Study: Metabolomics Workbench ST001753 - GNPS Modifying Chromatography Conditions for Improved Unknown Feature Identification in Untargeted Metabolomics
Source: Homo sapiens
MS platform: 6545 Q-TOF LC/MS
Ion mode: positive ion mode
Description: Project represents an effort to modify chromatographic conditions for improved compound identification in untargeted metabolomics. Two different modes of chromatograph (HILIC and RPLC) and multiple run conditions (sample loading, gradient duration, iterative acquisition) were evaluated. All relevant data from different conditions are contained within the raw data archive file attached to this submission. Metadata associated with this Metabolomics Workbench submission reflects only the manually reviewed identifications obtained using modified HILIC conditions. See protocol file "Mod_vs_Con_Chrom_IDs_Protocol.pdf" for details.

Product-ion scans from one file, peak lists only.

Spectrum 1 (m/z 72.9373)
Product m/z,Abundance
43.018,28
44.012,5
44.050,53
45.034,70
46.064,11
55.934,31
56.055,5
57.056,11
70.063,4
72.937,100

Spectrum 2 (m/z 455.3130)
Product m/z,Abundance
46.066,5
64.978,7
90.090,7
90.976,15
91.029,1
115.071,4
130.155,4
189.041,8
303.833,3
316.844,4
318.784,2
329.174,3
330.179,1
330.198,1
336.281,8
346.079,2
364.803,1
381.802,3
409.776,1
415.179,2
423.305,8
455.311,100

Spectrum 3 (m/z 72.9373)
Product m/z,Abundance
41.037,15
43.017,25
45.034,100
55.934,49
56.047,6
72.937,86

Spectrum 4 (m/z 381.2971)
Product m/z,Abundance
73.040,76
90.976,15
123.024,54
149.061,20
189.092,33
223.006,6
223.096,100
244.970,18
261.096,25
268.190,24
321.169,58
335.311,12
349.233,30
381.296,89

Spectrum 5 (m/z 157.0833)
Product m/z,Abundance
51.939,21
52.949,100
52.975,4
55.055,32
56.965,45
57.057,62
69.071,34
81.069,34
83.930,29
83.998,4
96.936,66
97.076,36
101.003,24
125.002,4

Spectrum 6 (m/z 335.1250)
Product m/z,Abundance
64.977,18
90.975,95
91.053,32
125.022,35
135.083,42
193.022,6
198.991,35
209.136,34
287.109,7
335.122,100

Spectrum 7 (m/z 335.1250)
Product m/z,Abundance
41.002,13
64.975,28
64.997,1
212.067,6
243.275,21
335.123,100

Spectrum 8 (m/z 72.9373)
Product m/z,Abundance
41.039,6
43.018,11
44.050,20
45.034,100
55.934,43
56.058,4
57.012,4
72.937,55

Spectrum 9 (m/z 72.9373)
Product m/z,Abundance
41.039,20
42.033,4
43.017,5
44.050,19
45.034,88
55.935,46
56.027,7
57.046,10
58.039,3
72.937,100

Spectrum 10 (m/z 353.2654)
Product m/z,Abundance
64.977,19
90.973,8
148.955,3
209.076,27
219.170,42
219.223,2
262.804,11
306.037,2
321.132,9
353.260,100

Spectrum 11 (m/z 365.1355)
Product m/z,Abundance
90.976,1
97.100,11
97.127,1
145.022,2
163.078,5
185.039,2
203.050,10
233.024,1
239.038,6
243.094,24
243.144,2
259.126,8
259.157,2
262.211,7
270.187,1
270.881,8
300.909,2
320.067,3
321.174,9
333.237,3
365.131,100

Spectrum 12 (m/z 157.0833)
Product m/z,Abundance
49.947,9
50.953,16
73.041,23
83.929,16
84.077,10
84.937,31
94.943,32
96.936,100
97.124,7
